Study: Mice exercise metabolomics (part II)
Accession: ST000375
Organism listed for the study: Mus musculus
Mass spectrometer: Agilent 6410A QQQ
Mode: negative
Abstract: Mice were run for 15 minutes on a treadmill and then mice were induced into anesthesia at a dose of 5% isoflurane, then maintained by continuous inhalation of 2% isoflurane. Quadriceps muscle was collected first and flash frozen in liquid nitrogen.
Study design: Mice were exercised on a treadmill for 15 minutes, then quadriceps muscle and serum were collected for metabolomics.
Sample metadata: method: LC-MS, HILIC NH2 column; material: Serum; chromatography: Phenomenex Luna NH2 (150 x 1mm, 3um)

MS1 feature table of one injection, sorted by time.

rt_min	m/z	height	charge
6.99	880.027	7.0e2	-
7.02	230.986	1.4e3	-
7.02	92.929	8.6e2	-
7.04	326.030	9.0e2	-
7.06	330.083	1.0e3	-
7.06	225.082	7.7e2	-
7.06	250.038	7.4e2	-
7.07	241.218	1.1e3	-
7.12	271.087	1.4e3	-
7.12	209.069	9.7e2	-
7.12	257.924	8.3e2	-
7.12	262.063	7.7e2	-
7.12	194.990	6.8e2	-
7.14	312.907	1.2e3	-
7.14	288.913	1.0e3	-
7.14	233.000	6.8e2	-
7.17	325.023	1.3e3	-
7.17	329.096	8.6e2	-
7.17	259.921	7.2e2	-
7.21	227.202	1.4e3	-
7.21	544.966	7.7e2	-
7.22	330.977	1.1e3	-
7.22	344.981	7.3e2	-
7.22	286.103	7.2e2	-
7.22	194.985	6.6e2	-
7.24	256.237	1.6e3	-
7.26	326.026	8.3e2	-
7.27	262.063	7.0e2	-
7.29	194.908	1.5e3	-
7.29	250.043	1.0e3	-
7.29	194.991	6.9e2	-
7.31	233.926	7.2e2	-
7.31	244.987	6.6e2	-
7.32	144.067	8.2e2	-
7.32	174.956	7.3e2	-
7.37	331.101	8.7e2	-
7.37	794.943	7.7e2	-
7.41	136.893	8.2e2	-
7.41	170.835	6.8e2	-
7.44	326.034	6.6e2	-
7.46	234.923	8.3e2	-
7.46	121.029	7.6e2	-
7.47	211.064	9.3e2	-
7.47	327.024	7.2e2	-
7.47	276.053	7.2e2	-
7.47	173.958	7.1e2	-
7.47	341.040	6.7e2	-
7.47	265.147	6.6e2	-
7.49	225.085	8.5e2	-
7.49	194.987	8.4e2	-
7.49	316.066	7.8e2	-
7.49	288.067	7.4e2	-
7.52	242.180	7.7e2	-
7.54	230.988	1.4e3	-
7.54	209.068	1.3e3	-
7.54	365.033	8.3e2	-
7.54	195.034	7.0e2	-
7.56	115.078	1.7e3	-
7.56	327.017	7.7e2	-
7.57	332.919	9.5e2	-
7.57	794.954	7.2e2	-
7.57	234.008	6.7e2	-
7.59	235.184	1.1e3	-
7.59	262.061	8.6e2	-
7.59	316.061	7.0e2	-
7.61	209.936	1.0e3	-
7.61	276.050	7.1e2	-
7.61	136.937	7.0e2	-
7.62	339.035	1.4e3	-
7.62	394.977	7.2e2	-
7.62	176.984	7.1e2	-
7.64	744.953	9.3e2	-
7.64	241.219	8.5e2	-
7.66	288.910	1.4e3	-
7.67	332.915	8.4e2	-
7.67	444.972	7.2e2	-
7.69	209.068	1.2e3	-
7.69	544.967	8.3e2	-
7.69	233.002	6.9e2	-
7.71	271.087	9.6e2	-
7.71	286.105	8.1e2	-
7.71	336.898	7.3e2	-
7.72	211.067	7.7e2	-
7.72	112.053	6.9e2	-
7.72	234.925	6.7e2	-
7.74	199.806	1.4e3	-
7.74	250.042	9.6e2	-
7.76	263.055	2.0e3	-
7.76	208.073	1.8e3	-
7.76	644.958	8.4e2	-
7.76	331.922	6.8e2	-
7.77	177.044	1.1e3	-
7.77	330.972	1.0e3	-
7.77	94.926	6.7e2	-
7.77	174.958	6.5e2	-
7.79	194.987	7.6e2	-
7.79	365.035	6.8e2	-
7.81	312.910	1.5e3	-
7.81	332.917	8.7e2	-
7.81	250.980	7.0e2	-
7.82	444.976	9.9e2	-
7.82	276.049	9.7e2	-
7.86	430.978	7.2e2	-
7.86	326.029	7.1e2	-
7.89	417.071	1.2e3	-
7.91	136.936	9.3e2	-
7.91	257.925	7.7e2	-
7.91	331.097	7.4e2	-
7.94	135.972	7.0e2	-
7.96	160.843	1.0e3	-
7.96	241.216	8.3e2	-
7.96	331.104	8.2e2	-
7.97	280.987	1.2e3	-
7.97	162.840	1.1e3	-
7.99	230.987	1.5e3	-
7.99	325.023	1.4e3	-
7.99	194.909	1.1e3	-
8.01	199.171	1.1e3	-
8.01	380.978	7.3e2	-
8.02	180.990	1.2e3	-
8.02	288.068	9.0e2	-
8.02	314.906	8.6e2	-
8.04	257.924	6.7e2	-
8.07	284.269	9.1e2	-
8.09	329.099	1.0e3	-
8.09	544.970	8.9e2	-
8.09	209.074	8.9e2	-
8.09	297.038	6.8e2	-
8.11	115.084	1.3e3	-
8.11	271.168	1.1e3	-
8.11	330.981	9.4e2	-
8.11	234.931	6.6e2	-
8.12	316.065	1.0e3	-
8.14	121.037	1.3e3	-
8.14	288.918	1.2e3	-
8.14	209.941	9.3e2	-
8.14	280.993	9.1e2	-
8.14	262.071	9.0e2	-
8.14	316.073	8.4e2	-
8.14	394.986	7.0e2	-
8.14	336.906	6.8e2	-
8.14	311.918	6.6e2	-
8.14	144.075	6.5e2	-
8.16	325.031	1.4e3	-
8.16	339.041	1.2e3	-
8.16	162.848	8.8e2	-
8.16	129.100	7.5e2	-
8.17	171.147	1.7e3	-
8.17	197.816	1.6e3	-
8.17	177.050	9.0e2	-
8.17	92.936	8.5e2	-
8.17	136.944	6.7e2	-
8.19	345.098	1.7e3	-
8.19	417.077	1.5e3	-
8.19	181.000	1.2e3	-
8.19	199.814	1.0e3	-
8.19	235.191	1.0e3	-
8.19	250.048	9.2e2	-
8.21	263.064	1.9e3	-
8.21	119.031	1.5e3	-
8.21	131.000	1.3e3	-
8.21	194.994	6.9e2	-
8.21	594.973	6.6e2	-
8.22	225.088	7.2e2	-
8.22	160.848	7.0e2	-
8.24	227.211	1.1e3	-
8.24	136.897	8.1e2	-
8.24	388.133	7.2e2	-
8.24	334.153	7.0e2	-
8.27	177.045	9.4e2	-
8.29	347.094	7.8e2	-
8.32	209.066	7.1e2	-
8.32	173.959	6.8e2	-
8.34	694.965	7.8e2	-
8.36	176.047	2.0e3	-
8.37	180.993	1.3e3	-
8.37	250.041	9.3e2	-
8.37	124.008	8.7e2	-
8.37	444.976	8.7e2	-
8.37	262.061	8.6e2	-
8.37	232.996	8.1e2	-
8.39	263.059	1.8e3	-
8.39	115.078	1.6e3	-
8.39	136.936	7.6e2	-
8.39	257.926	7.4e2	-
8.42	234.004	7.8e2	-
8.42	365.031	7.5e2	-
8.44	235.184	8.4e2	-
8.44	162.839	8.4e2	-
8.44	250.982	8.0e2	-
8.46	344.982	6.8e2	-
8.47	256.240	1.4e3	-
8.47	280.986	1.0e3	-
8.47	694.957	8.6e2	-
8.47	136.940	7.7e2	-
8.47	389.021	6.8e2	-
8.49	417.073	1.3e3	-
8.49	177.040	9.5e2	-
8.49	394.976	7.5e2	-
8.51	171.140	1.9e3	-
